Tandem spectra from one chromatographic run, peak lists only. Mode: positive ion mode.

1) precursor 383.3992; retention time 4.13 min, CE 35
peaks = [(50.898, 1299), (58.027, 1488), (72.040, 1327), (102.122, 1484), (114.112, 1467), (128.953, 2499), (142.851, 1439), (165.139, 1711), (179.167, 1383), (193.134, 10000), (203.894, 1453), (217.809, 8135), (313.176, 1835), (363.667, 1628), (364.867, 2070), (365.207, 1571)]

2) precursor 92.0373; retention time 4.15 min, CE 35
peaks = [(52.019, 10000), (54.004, 796), (65.027, 2014), (69.091, 817), (73.106, 933), (92.037, 1777)]

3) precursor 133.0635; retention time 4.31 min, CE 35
peaks = [(53.058, 6348), (58.924, 7509), (73.887, 8489), (88.022, 10000), (122.033, 7903)]

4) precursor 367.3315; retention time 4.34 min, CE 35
peaks = [(55.055, 6812), (57.071, 4497), (67.055, 4839), (69.040, 4148), (69.070, 10000), (71.086, 4829), (83.086, 6821), (93.070, 5137), (95.086, 6543), (95.878, 4924), (100.076, 4834), (121.101, 6274), (126.993, 4717), (197.213, 4509), (209.059, 4404), (218.778, 4514), (306.698, 4622)]

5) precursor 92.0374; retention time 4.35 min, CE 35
peaks = [(52.019, 10000), (59.926, 646), (65.027, 1196), (66.022, 867), (72.903, 571), (92.037, 1198)]

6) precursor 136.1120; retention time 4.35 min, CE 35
peaks = [(121.089, 214), (136.112, 10000)]

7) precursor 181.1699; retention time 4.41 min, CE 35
peaks = [(134.999, 1763), (140.991, 1185), (152.843, 877), (153.009, 2406), (158.015, 1094), (176.025, 1350), (181.170, 10000)]

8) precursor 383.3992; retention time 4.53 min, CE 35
peaks = [(64.093, 1541), (74.999, 1489), (128.953, 3367), (138.867, 1251), (162.106, 1364), (193.134, 10000), (205.078, 1475), (313.175, 3953), (331.385, 1531), (365.206, 1786), (368.446, 1571), (377.984, 1517)]

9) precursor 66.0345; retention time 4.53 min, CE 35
peaks = [(52.179, 274), (52.876, 222), (54.371, 274), (54.551, 259), (60.296, 260), (60.393, 254), (63.778, 261), (66.035, 10000)]

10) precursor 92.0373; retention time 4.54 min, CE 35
peaks = [(52.019, 10000), (62.750, 668), (65.027, 1705), (73.167, 479), (84.798, 552), (87.489, 597), (92.037, 1302)]

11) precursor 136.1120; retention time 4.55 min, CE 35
peaks = [(121.089, 238), (136.112, 10000)]

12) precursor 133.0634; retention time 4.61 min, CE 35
peaks = [(85.031, 10000), (125.046, 9873)]

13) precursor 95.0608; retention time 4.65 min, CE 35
peaks = [(53.998, 1080), (54.035, 1228), (67.055, 1167), (72.029, 3540), (82.956, 462), (90.964, 480), (95.061, 10000)]

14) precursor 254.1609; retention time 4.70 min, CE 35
peaks = [(74.890, 333), (83.873, 274), (109.102, 373), (121.101, 356), (128.954, 2576), (149.071, 967), (181.976, 330), (192.077, 10000), (203.812, 373), (209.103, 8081), (219.769, 1216), (246.741, 376)]

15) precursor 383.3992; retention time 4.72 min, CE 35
peaks = [(52.957, 1490), (56.040, 1669), (97.864, 1549), (125.984, 1626), (128.953, 3225), (144.123, 1505), (145.086, 1678), (165.138, 1473), (183.233, 1686), (193.134, 10000), (217.806, 6230), (217.819, 2988), (223.049, 1583), (301.998, 1914), (303.072, 1722), (313.176, 3455), (364.867, 3135), (365.206, 2620), (365.867, 2247)]

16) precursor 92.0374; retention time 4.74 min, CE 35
peaks = [(52.019, 10000), (54.067, 821), (65.027, 1075), (66.022, 1071), (92.037, 2595)]

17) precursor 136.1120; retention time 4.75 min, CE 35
peaks = [(121.089, 218), (136.112, 10000)]

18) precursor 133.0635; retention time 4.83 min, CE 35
peaks = [(78.113, 5132), (88.022, 10000), (105.070, 8783)]

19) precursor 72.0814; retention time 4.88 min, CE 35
peaks = [(53.039, 60), (55.055, 2114), (56.050, 101), (57.058, 667), (72.081, 10000)]

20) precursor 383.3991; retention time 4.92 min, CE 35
peaks = [(128.953, 1975), (165.138, 1586), (173.082, 1704), (193.133, 10000), (196.169, 1410), (203.799, 1204), (219.779, 3896), (250.252, 1172), (313.175, 3489), (364.866, 1718), (365.867, 1516), (365.901, 1344), (377.914, 1385)]

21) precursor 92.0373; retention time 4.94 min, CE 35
peaks = [(52.019, 10000), (65.027, 2252), (72.941, 854), (72.955, 920), (72.971, 1173), (88.983, 867), (92.037, 2177)]

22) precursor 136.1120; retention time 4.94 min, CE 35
peaks = [(121.089, 241), (136.112, 10000)]

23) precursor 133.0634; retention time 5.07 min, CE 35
peaks = [(50.955, 5252), (79.076, 5974), (105.007, 6707), (105.070, 10000), (109.948, 9633)]

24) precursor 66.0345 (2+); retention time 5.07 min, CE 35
peaks = [(55.657, 265), (55.677, 268), (66.035, 10000), (69.723, 335), (69.802, 337), (72.564, 280), (72.722, 270), (83.678, 257), (96.123, 292), (102.088, 281), (108.364, 255), (119.474, 266)]

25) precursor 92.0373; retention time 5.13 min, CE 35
peaks = [(52.019, 10000), (61.944, 659), (65.027, 1538), (88.874, 690), (92.037, 1296)]

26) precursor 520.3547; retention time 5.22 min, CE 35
peaks = [(72.887, 3120), (203.949, 3162), (241.749, 3040), (251.047, 10000), (257.084, 2996), (278.219, 2859), (307.012, 3496), (307.109, 5659), (347.314, 3301), (363.172, 8120), (419.233, 4355), (475.298, 5059), (520.357, 4080)]

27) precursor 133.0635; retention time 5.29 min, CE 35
peaks = [(61.956, 5827), (66.978, 6329), (66.985, 6492), (72.053, 6316), (74.097, 6383), (83.030, 6085), (93.104, 6496), (93.107, 6117), (105.070, 10000), (109.949, 6546)]

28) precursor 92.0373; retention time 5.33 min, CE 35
peaks = [(52.019, 10000), (58.051, 678), (65.027, 2344), (66.022, 947), (92.037, 977)]

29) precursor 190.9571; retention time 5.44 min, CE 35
peaks = [(98.060, 208), (99.064, 224), (108.905, 10000), (116.071, 418), (117.074, 617), (149.931, 3474), (167.941, 3586), (190.957, 826)]

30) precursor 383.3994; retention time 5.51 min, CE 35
peaks = [(76.952, 1823), (83.018, 1714), (107.967, 1868), (121.121, 1621), (128.954, 2443), (142.931, 1599), (158.887, 1688), (190.979, 1917), (193.133, 10000), (213.197, 1735), (231.041, 1500), (301.975, 2585), (313.175, 3188), (338.340, 1981), (338.670, 1674), (340.150, 1620)]

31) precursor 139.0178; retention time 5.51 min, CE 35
peaks = [(55.912, 2785), (56.966, 10000), (57.952, 2958), (102.918, 3167), (111.056, 4982), (121.040, 9769)]

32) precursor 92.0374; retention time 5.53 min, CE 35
peaks = [(52.019, 10000), (65.027, 2246), (69.054, 709), (71.909, 757), (92.037, 1835)]

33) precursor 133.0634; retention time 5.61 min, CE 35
peaks = [(67.048, 6897), (75.949, 7442), (78.037, 7595), (105.070, 10000), (109.949, 7220), (133.064, 7463)]

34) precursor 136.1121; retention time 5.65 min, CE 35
peaks = [(121.089, 223), (136.112, 10000)]

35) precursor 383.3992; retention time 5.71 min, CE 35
peaks = [(58.950, 1389), (66.990, 1353), (101.061, 1215), (104.023, 1219), (128.954, 2578), (132.030, 1711), (143.836, 1434), (165.139, 1865), (193.134, 10000), (193.969, 1304), (217.255, 6982), (248.728, 1315), (258.778, 1302), (298.919, 1393), (301.995, 1718), (313.177, 2666)]

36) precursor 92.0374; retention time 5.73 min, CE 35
peaks = [(52.019, 10000), (65.027, 2062), (66.022, 1256), (92.037, 1951)]

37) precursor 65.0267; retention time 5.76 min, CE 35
peaks = [(57.364, 3413), (59.439, 4062), (65.027, 10000)]

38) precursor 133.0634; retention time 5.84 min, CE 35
peaks = [(58.050, 8465), (72.082, 9285), (75.884, 9391), (79.109, 10000), (82.965, 7995), (83.020, 7108), (131.022, 7988)]

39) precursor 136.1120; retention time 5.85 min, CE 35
peaks = [(121.089, 253), (136.112, 10000)]

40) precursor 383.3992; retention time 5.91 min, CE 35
peaks = [(60.074, 959), (68.962, 1193), (72.875, 1039), (75.968, 1098), (128.954, 1292), (131.175, 1158), (145.086, 1603), (147.876, 1164), (165.139, 1926), (166.870, 1069), (178.993, 1130), (191.888, 1079), (193.134, 10000), (201.140, 1080), (215.967, 9224), (229.832, 1127), (234.076, 1281), (313.176, 2598), (333.281, 1315), (353.248, 1171), (369.429, 1096), (372.857, 1135)]

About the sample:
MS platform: Q Exactive
Sample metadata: run type: blank; method: HILIC positive mode DDA
Project: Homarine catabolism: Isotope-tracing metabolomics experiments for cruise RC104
